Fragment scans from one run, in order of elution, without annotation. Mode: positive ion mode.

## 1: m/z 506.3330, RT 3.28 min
| m/z | rel. int. |
|---|---|
| 506.3337 | 100 |
| 137.0736 | 53 |
| 308.1331 | 11 |
| 364.2569 | 10 |
| 309.1354 | 9 |
| 249.0919 | 9 |
| 290.1145 | 8 |
| 444.3375 | 8 |
| 464.2960 | 7 |
| 138.0775 | 6 |

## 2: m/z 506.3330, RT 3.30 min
| m/z | rel. int. |
|---|---|
| 506.3336 | 100 |
| 137.0737 | 41 |
| 308.1337 | 15 |
| 290.1201 | 9 |
| 392.2525 | 8 |
| 364.2542 | 4 |
| 470.3182 | 4 |
| 138.0738 | 4 |
| 248.1075 | 3 |
| 147.0567 | 3 |

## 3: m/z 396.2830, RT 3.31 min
| m/z | rel. int. |
|---|---|
| 142.0530 | 100 |
| 396.2857 | 29 |
| 74.0595 | 25 |
| 107.0966 | 13 |
| 84.0464 | 10 |
| 120.0677 | 9 |
| 300.1706 | 9 |
| 242.7548 | 7 |
| 120.0918 | 6 |
| 135.0036 | 6 |

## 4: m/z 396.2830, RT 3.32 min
| m/z | rel. int. |
|---|---|
| 142.0529 | 100 |
| 119.0893 | 25 |
| 378.2672 | 17 |
| 396.2820 | 12 |
| 124.0432 | 9 |
| 143.0551 | 8 |
| 295.2227 | 7 |
| 148.0736 | 6 |
| 256.1371 | 5 |
| 145.1081 | 5 |

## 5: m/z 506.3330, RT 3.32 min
| m/z | rel. int. |
|---|---|
| 506.3353 | 100 |
| 137.0735 | 26 |
| 308.1334 | 7 |
| 392.2508 | 7 |
| 364.2607 | 7 |
| 308.1052 | 3 |
| 138.0750 | 3 |
| 336.1014 | 1 |
| 209.0791 | 1 |
| 374.2306 | 1 |

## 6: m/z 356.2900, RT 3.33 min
| m/z | rel. int. |
|---|---|
| 102.0589 | 100 |
| 120.0703 | 76 |
| 74.0635 | 72 |
| 93.0743 | 26 |
| 81.0734 | 21 |
| 95.0884 | 18 |
| 79.0556 | 15 |
| 107.0894 | 11 |
| 91.0591 | 10 |
| 84.0474 | 9 |

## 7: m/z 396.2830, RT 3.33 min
| m/z | rel. int. |
|---|---|
| 142.0519 | 100 |
| 334.2829 | 21 |
| 396.2804 | 13 |
| 162.9586 | 9 |
| 296.2352 | 8 |
| 119.0903 | 7 |
| 295.2350 | 7 |
| 124.0389 | 6 |
| 378.2766 | 6 |
| 289.2355 | 5 |

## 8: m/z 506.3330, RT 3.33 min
| m/z | rel. int. |
|---|---|
| 506.3331 | 100 |
| 137.0734 | 48 |
| 308.1291 | 17 |
| 290.1198 | 8 |
| 364.2477 | 4 |
| 392.2635 | 4 |
| 147.0556 | 4 |
| 138.0763 | 4 |
| 152.0375 | 3 |
| 266.1169 | 3 |

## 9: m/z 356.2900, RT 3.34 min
| m/z | rel. int. |
|---|---|
| 74.0636 | 100 |
| 102.0588 | 95 |
| 120.0701 | 91 |
| 95.0877 | 17 |
| 84.0472 | 17 |
| 81.0742 | 16 |
| 93.0744 | 16 |
| 79.0588 | 13 |
| 121.1064 | 11 |
| 107.0892 | 9 |

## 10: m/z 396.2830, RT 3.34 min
| m/z | rel. int. |
|---|---|
| 142.0516 | 100 |
| 334.2827 | 15 |
| 119.0908 | 12 |
| 396.2844 | 11 |
| 378.2744 | 9 |
| 102.0587 | 7 |
| 379.2660 | 7 |
| 91.0601 | 6 |
| 92.0639 | 4 |
| 124.0350 | 4 |

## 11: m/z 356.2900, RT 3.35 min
| m/z | rel. int. |
|---|---|
| 102.0588 | 100 |
| 74.0634 | 91 |
| 120.0698 | 73 |
| 95.0901 | 21 |
| 93.0736 | 18 |
| 81.0748 | 16 |
| 121.1051 | 14 |
| 79.0589 | 13 |
| 84.0491 | 11 |
| 107.0909 | 8 |

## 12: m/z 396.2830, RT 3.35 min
| m/z | rel. int. |
|---|---|
| 142.0523 | 100 |
| 119.0898 | 26 |
| 295.2412 | 20 |
| 334.2740 | 20 |
| 396.2858 | 16 |
| 378.2820 | 15 |
| 124.0403 | 10 |
| 120.0671 | 9 |
| 91.0575 | 8 |
| 129.0695 | 7 |

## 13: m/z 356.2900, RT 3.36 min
| m/z | rel. int. |
|---|---|
| 102.0593 | 100 |
| 74.0640 | 80 |
| 120.0703 | 80 |
| 93.0739 | 24 |
| 81.0738 | 18 |
| 95.0897 | 17 |
| 107.0901 | 11 |
| 79.0592 | 11 |
| 84.0486 | 10 |
| 83.0900 | 8 |

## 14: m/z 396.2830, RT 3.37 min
| m/z | rel. int. |
|---|---|
| 142.0527 | 100 |
| 119.0901 | 28 |
| 334.2906 | 24 |
| 124.0408 | 21 |
| 120.0898 | 19 |
| 295.2272 | 10 |
| 143.0579 | 9 |
| 119.0811 | 9 |
| 167.0661 | 8 |
| 107.0922 | 7 |

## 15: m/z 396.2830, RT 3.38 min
| m/z | rel. int. |
|---|---|
| 142.0535 | 100 |
| 396.2783 | 26 |
| 119.0928 | 20 |
| 296.2894 | 17 |
| 334.2798 | 14 |
| 362.1817 | 9 |
| 146.0661 | 8 |
| 378.2760 | 8 |
| 124.0415 | 8 |
| 84.0859 | 5 |

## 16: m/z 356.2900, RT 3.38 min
| m/z | rel. int. |
|---|---|
| 74.0638 | 100 |
| 102.0592 | 92 |
| 120.0701 | 86 |
| 81.0731 | 36 |
| 95.0900 | 27 |
| 93.0719 | 13 |
| 84.0473 | 13 |
| 121.1042 | 12 |
| 97.0689 | 10 |
| 83.0901 | 10 |

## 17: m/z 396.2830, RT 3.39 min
| m/z | rel. int. |
|---|---|
| 142.0545 | 100 |
| 119.0891 | 56 |
| 396.2810 | 24 |
| 95.0880 | 21 |
| 334.2601 | 17 |
| 334.2840 | 16 |
| 295.2318 | 16 |
| 254.2523 | 12 |
| 117.0738 | 11 |
| 171.0624 | 8 |

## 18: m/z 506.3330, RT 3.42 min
| m/z | rel. int. |
|---|---|
| 506.3347 | 100 |
| 137.0742 | 53 |
| 290.1072 | 11 |
| 425.8082 | 10 |
| 384.7505 | 7 |
| 86.0976 | 4 |
| 284.1752 | 4 |
| 407.7948 | 4 |
| 138.0809 | 4 |
| 95.0904 | 4 |

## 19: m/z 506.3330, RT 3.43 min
| m/z | rel. int. |
|---|---|
| 506.3373 | 100 |
| 137.0733 | 97 |
| 308.1238 | 19 |
| 425.8047 | 12 |
| 461.2013 | 12 |
| 249.1022 | 9 |
| 221.1063 | 9 |
| 138.0753 | 9 |
| 291.1212 | 7 |
| 473.3315 | 7 |

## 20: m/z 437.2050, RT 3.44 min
| m/z | rel. int. |
|---|---|
| 437.2058 | 100 |
| 366.2697 | 11 |
| 303.1266 | 6 |
| 112.0423 | 4 |
| 294.2592 | 3 |
| 276.2440 | 3 |
| 407.2067 | 3 |
| 135.0882 | 2 |
| 113.0396 | 2 |
| 368.2831 | 2 |

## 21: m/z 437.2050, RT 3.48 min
| m/z | rel. int. |
|---|---|
| 437.1989 | 100 |
| 396.8410 | 9 |
| 303.1348 | 8 |
| 155.0643 | 5 |
| 85.0360 | 5 |
| 299.2603 | 4 |
| 315.8449 | 4 |
| 303.1214 | 4 |
| 304.1448 | 3 |
| 364.9786 | 3 |

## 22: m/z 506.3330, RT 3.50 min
| m/z | rel. int. |
|---|---|
| 506.3342 | 100 |
| 137.0731 | 96 |
| 392.2500 | 18 |
| 426.7967 | 16 |
| 365.2570 | 16 |
| 372.1186 | 13 |
| 290.1199 | 13 |
| 308.1270 | 11 |
| 407.7790 | 11 |
| 157.1051 | 10 |

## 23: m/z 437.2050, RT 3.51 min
| m/z | rel. int. |
|---|---|
| 437.2046 | 100 |
| 303.1347 | 17 |
| 304.0026 | 9 |
| 303.1188 | 7 |
| 161.0655 | 5 |
| 391.2640 | 5 |
| 95.0538 | 4 |
| 224.9648 | 3 |
| 105.0755 | 3 |
| 407.2128 | 3 |

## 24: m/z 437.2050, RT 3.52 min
| m/z | rel. int. |
|---|---|
| 437.2068 | 100 |
| 303.1256 | 12 |
| 428.9799 | 5 |
| 394.2794 | 4 |
| 166.9899 | 3 |
| 353.8407 | 3 |
| 275.0821 | 3 |
| 185.1041 | 2 |
| 152.0404 | 2 |
| 184.0739 | 2 |

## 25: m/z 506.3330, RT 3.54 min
| m/z | rel. int. |
|---|---|
| 506.3364 | 100 |
| 137.0735 | 62 |
| 138.0766 | 23 |
| 392.2538 | 16 |
| 364.2528 | 9 |
| 488.3386 | 8 |
| 308.1251 | 7 |
| 408.2794 | 7 |
| 406.7786 | 7 |
| 427.8094 | 6 |

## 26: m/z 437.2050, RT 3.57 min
| m/z | rel. int. |
|---|---|
| 437.2041 | 100 |
| 236.9807 | 28 |
| 197.1438 | 10 |
| 281.8727 | 10 |
| 195.0473 | 9 |
| 227.0525 | 8 |
| 290.8596 | 8 |
| 159.0775 | 7 |
| 347.2798 | 7 |
| 218.0946 | 6 |

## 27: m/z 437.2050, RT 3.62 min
| m/z | rel. int. |
|---|---|
| 437.2052 | 100 |
| 303.1245 | 11 |
| 342.3225 | 8 |
| 313.8128 | 8 |
| 156.1007 | 7 |
| 110.0725 | 7 |
| 79.0587 | 6 |
| 200.0426 | 6 |
| 201.1663 | 6 |
| 145.1086 | 6 |

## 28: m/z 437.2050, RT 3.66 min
| m/z | rel. int. |
|---|---|
| 437.2036 | 100 |
| 303.1248 | 13 |
| 337.2398 | 4 |
| 366.3165 | 3 |
| 367.1671 | 3 |
| 277.2162 | 3 |
| 319.2170 | 2 |
| 119.0936 | 2 |
| 407.1927 | 2 |
| 157.0985 | 2 |

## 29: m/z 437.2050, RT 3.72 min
| m/z | rel. int. |
|---|---|
| 437.2104 | 100 |
| 303.1301 | 25 |
| 345.8502 | 6 |
| 211.1563 | 5 |
| 313.1937 | 5 |
| 122.1052 | 5 |
| 321.1880 | 5 |
| 331.1465 | 4 |
| 95.0872 | 4 |
| 304.1250 | 4 |

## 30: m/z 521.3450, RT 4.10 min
| m/z | rel. int. |
|---|---|
| 137.0744 | 100 |
| 477.3429 | 56 |
| 308.1341 | 44 |
| 478.3528 | 39 |
| 173.0964 | 23 |
| 290.1169 | 17 |
| 461.3554 | 14 |
| 91.0575 | 13 |
| 140.9900 | 10 |
| 179.0456 | 10 |

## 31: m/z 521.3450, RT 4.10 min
| m/z | rel. int. |
|---|---|
| 521.3508 | 100 |
| 477.3482 | 24 |
| 137.0729 | 23 |
| 308.1306 | 13 |
| 406.2634 | 11 |
| 378.2661 | 10 |
| 338.0939 | 10 |
| 290.1129 | 9 |
| 340.8930 | 9 |
| 309.1472 | 8 |

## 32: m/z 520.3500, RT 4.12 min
| m/z | rel. int. |
|---|---|
| 520.3490 | 100 |
| 137.0746 | 51 |
| 308.1312 | 21 |
| 406.2708 | 13 |
| 184.0726 | 12 |
| 477.3491 | 9 |
| 407.7807 | 7 |
| 431.1915 | 7 |
| 378.2745 | 6 |
| 248.1055 | 6 |

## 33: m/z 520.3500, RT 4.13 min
| m/z | rel. int. |
|---|---|
| 520.3450 | 100 |
| 137.0739 | 27 |
| 308.1310 | 15 |
| 477.3423 | 9 |
| 406.2625 | 7 |
| 293.8338 | 7 |
| 378.2723 | 6 |
| 383.1049 | 4 |
| 177.1674 | 4 |
| 218.0978 | 3 |

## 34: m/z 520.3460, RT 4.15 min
| m/z | rel. int. |
|---|---|
| 137.0710 | 100 |
| 308.1267 | 44 |
| 131.0834 | 41 |
| 267.1130 | 26 |
| 406.2824 | 22 |
| 408.2389 | 21 |
| 477.3553 | 20 |
| 378.2697 | 18 |
| 388.0952 | 18 |
| 407.2617 | 17 |

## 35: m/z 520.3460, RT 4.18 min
| m/z | rel. int. |
|---|---|
| 520.3506 | 100 |
| 137.0721 | 23 |
| 152.0348 | 6 |
| 120.0823 | 6 |
| 408.2697 | 5 |
| 406.2520 | 5 |
| 503.3462 | 5 |
| 331.1459 | 4 |
| 224.1593 | 4 |
| 308.0713 | 4 |

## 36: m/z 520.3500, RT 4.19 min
| m/z | rel. int. |
|---|---|
| 520.3490 | 100 |
| 137.0738 | 58 |
| 378.2704 | 15 |
| 152.0378 | 14 |
| 290.1203 | 12 |
| 124.0462 | 12 |
| 426.7955 | 12 |
| 414.2342 | 9 |
| 139.1193 | 8 |
| 248.1084 | 8 |

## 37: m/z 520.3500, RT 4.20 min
| m/z | rel. int. |
|---|---|
| 520.3490 | 100 |
| 137.0738 | 55 |
| 319.0484 | 14 |
| 495.4387 | 8 |
| 406.2818 | 7 |
| 308.1317 | 6 |
| 174.0038 | 6 |
| 378.2645 | 5 |
| 120.0821 | 5 |
| 288.0697 | 4 |

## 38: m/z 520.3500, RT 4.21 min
| m/z | rel. int. |
|---|---|
| 520.3473 | 100 |
| 137.0728 | 36 |
| 279.0288 | 14 |
| 406.2678 | 13 |
| 308.1330 | 10 |
| 338.2733 | 8 |
| 125.0644 | 8 |
| 185.0282 | 7 |
| 290.1065 | 6 |
| 135.0827 | 6 |

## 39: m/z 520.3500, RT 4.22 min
| m/z | rel. int. |
|---|---|
| 520.3504 | 100 |
| 137.0766 | 53 |
| 152.0435 | 29 |
| 406.2607 | 23 |
| 120.0822 | 13 |
| 147.0595 | 13 |
| 308.1301 | 13 |
| 290.1195 | 13 |
| 194.0483 | 12 |
| 195.1764 | 12 |

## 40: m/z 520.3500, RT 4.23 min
| m/z | rel. int. |
|---|---|
| 520.3474 | 100 |
| 137.0733 | 34 |
| 308.1299 | 11 |
| 406.2674 | 9 |
| 138.0750 | 3 |
| 477.3540 | 2 |
| 388.2682 | 2 |
| 388.8009 | 2 |
| 308.1531 | 2 |
| 485.3717 | 2 |

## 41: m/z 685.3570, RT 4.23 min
| m/z | rel. int. |
|---|---|
| 135.0849 | 100 |
| 173.1022 | 18 |
| 107.0520 | 15 |
| 209.1234 | 11 |
| 136.0865 | 5 |
| 191.1108 | 5 |
| 145.0704 | 5 |
| 161.1055 | 5 |
| 174.1029 | 4 |
| 157.0705 | 3 |

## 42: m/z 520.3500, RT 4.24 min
| m/z | rel. int. |
|---|---|
| 520.3485 | 100 |
| 137.0728 | 28 |
| 308.1300 | 6 |
| 378.2744 | 4 |
| 290.1192 | 4 |
| 406.2625 | 2 |
| 379.2805 | 2 |
| 248.1058 | 2 |
| 407.2835 | 2 |
| 426.7960 | 2 |

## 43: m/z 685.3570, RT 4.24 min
| m/z | rel. int. |
|---|---|
| 135.0854 | 100 |
| 173.1029 | 27 |
| 107.0521 | 24 |
| 209.1234 | 16 |
| 133.0673 | 6 |
| 325.1868 | 5 |
| 136.0912 | 5 |
| 95.0543 | 5 |
| 457.2427 | 5 |
| 145.0668 | 3 |

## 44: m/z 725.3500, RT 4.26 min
| m/z | rel. int. |
|---|---|
| 725.3463 | 100 |
| 155.0067 | 2 |
| 593.2560 | 1 |
| 617.2403 | 1 |
| 147.0508 | 1 |
| 610.0886 | 1 |
| 253.1892 | 1 |
| 517.7346 | 1 |
| 116.0727 | 1 |
| 198.1370 | 1 |

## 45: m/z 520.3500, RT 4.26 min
| m/z | rel. int. |
|---|---|
| 520.3487 | 100 |
| 137.0740 | 40 |
| 308.1296 | 14 |
| 290.1192 | 6 |
| 406.2664 | 4 |
| 378.2726 | 4 |
| 138.0774 | 3 |
| 248.1073 | 2 |
| 194.0456 | 2 |
| 502.3442 | 2 |

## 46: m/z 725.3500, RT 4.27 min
| m/z | rel. int. |
|---|---|
| 725.3477 | 100 |
| 392.2598 | 3 |
| 302.1536 | 3 |
| 650.3049 | 2 |
| 284.1405 | 2 |
| 609.2832 | 2 |
| 633.7112 | 2 |
| 187.1042 | 2 |
| 422.1721 | 2 |
| 136.0863 | 1 |

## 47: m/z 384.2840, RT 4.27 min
| m/z | rel. int. |
|---|---|
| 84.0474 | 100 |
| 287.8600 | 99 |
| 74.0638 | 33 |
| 102.0606 | 28 |
| 95.0860 | 25 |
| 130.0490 | 22 |
| 97.0698 | 18 |
| 122.1111 | 17 |
| 81.0704 | 17 |
| 288.8667 | 14 |

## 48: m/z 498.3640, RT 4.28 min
| m/z | rel. int. |
|---|---|
| 115.0911 | 100 |
| 84.0487 | 31 |
| 102.0590 | 31 |
| 70.0687 | 17 |
| 116.0943 | 6 |
| 97.0794 | 5 |
| 254.2559 | 3 |

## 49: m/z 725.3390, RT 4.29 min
| m/z | rel. int. |
|---|---|
| 725.3471 | 100 |
| 196.0015 | 9 |
| 160.0771 | 8 |
| 408.1869 | 6 |
| 82.9661 | 5 |
| 636.2303 | 5 |
| 398.1889 | 5 |
| 540.6208 | 5 |
| 86.0975 | 5 |
| 212.2510 | 5 |

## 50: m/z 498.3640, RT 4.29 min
| m/z | rel. int. |
|---|---|
| 115.0910 | 100 |
| 84.0483 | 30 |
| 102.0595 | 23 |
| 70.0688 | 16 |
| 97.0792 | 6 |
| 254.2581 | 4 |
| 208.1073 | 3 |
| 116.0935 | 3 |

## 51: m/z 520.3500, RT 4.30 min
| m/z | rel. int. |
|---|---|
| 520.3465 | 100 |
| 137.0737 | 28 |
| 308.1293 | 13 |
| 290.1187 | 6 |
| 378.2699 | 5 |
| 406.2655 | 4 |
| 248.1076 | 2 |
| 309.1325 | 2 |
| 266.1179 | 2 |
| 194.0480 | 1 |

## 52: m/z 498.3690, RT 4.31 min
| m/z | rel. int. |
|---|---|
| 115.0909 | 100 |
| 102.0591 | 33 |
| 84.0483 | 32 |
| 70.0685 | 16 |
| 97.0809 | 6 |
| 254.2568 | 5 |
| 116.0940 | 4 |
| 130.0492 | 3 |
| 85.0323 | 2 |

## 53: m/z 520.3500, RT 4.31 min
| m/z | rel. int. |
|---|---|
| 520.3489 | 100 |
| 137.0735 | 39 |
| 308.1311 | 12 |
| 378.2744 | 4 |
| 290.1195 | 4 |
| 406.2664 | 4 |
| 266.1240 | 2 |
| 138.0759 | 2 |
| 194.0504 | 1 |
| 248.1055 | 1 |

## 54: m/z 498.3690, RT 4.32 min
| m/z | rel. int. |
|---|---|
| 115.0911 | 100 |
| 84.0487 | 33 |
| 102.0592 | 26 |
| 70.0686 | 15 |
| 97.0815 | 3 |
| 254.2577 | 3 |
| 116.0927 | 3 |

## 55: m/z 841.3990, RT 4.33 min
| m/z | rel. int. |
|---|---|
| 841.3947 | 100 |
| 781.3904 | 1 |
| 253.7231 | 1 |
| 782.3726 | 1 |
| 827.8179 | 1 |
| 591.2720 | 1 |
| 203.1008 | 1 |

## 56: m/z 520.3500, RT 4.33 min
| m/z | rel. int. |
|---|---|
| 520.3497 | 100 |
| 137.0735 | 49 |
| 308.1307 | 12 |
| 406.2650 | 6 |
| 378.2676 | 6 |
| 290.1158 | 5 |
| 138.0774 | 2 |
| 266.1217 | 2 |
| 248.1066 | 2 |
| 502.3325 | 2 |

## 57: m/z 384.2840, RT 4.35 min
| m/z | rel. int. |
|---|---|
| 84.0481 | 100 |
| 130.0533 | 26 |
| 287.8483 | 11 |
| 102.0610 | 10 |
| 167.0929 | 10 |
| 85.0487 | 7 |
| 100.0435 | 7 |
| 121.1092 | 6 |
| 183.1241 | 6 |
| 120.0730 | 5 |

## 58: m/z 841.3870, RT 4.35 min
| m/z | rel. int. |
|---|---|
| 841.3949 | 100 |
| 781.3693 | 3 |
| 226.1217 | 2 |
| 660.8579 | 2 |
| 827.4425 | 2 |
| 84.0510 | 2 |
| 571.2964 | 1 |
| 818.9364 | 1 |
| 770.4094 | 1 |
| 395.1863 | 1 |

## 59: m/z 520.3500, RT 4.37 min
| m/z | rel. int. |
|---|---|
| 520.3469 | 100 |
| 137.0737 | 38 |
| 308.1290 | 10 |
| 378.2680 | 8 |
| 406.2628 | 7 |
| 290.1200 | 4 |
| 248.1081 | 2 |
| 138.0777 | 2 |
| 194.0479 | 2 |
| 502.3395 | 1 |

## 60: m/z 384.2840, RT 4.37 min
| m/z | rel. int. |
|---|---|
| 84.0495 | 100 |
| 102.0587 | 50 |
| 74.0610 | 16 |
| 79.0566 | 13 |
| 130.0604 | 12 |
| 287.8602 | 11 |
| 127.0557 | 10 |
| 300.2314 | 9 |
| 120.0738 | 8 |
| 141.1243 | 8 |
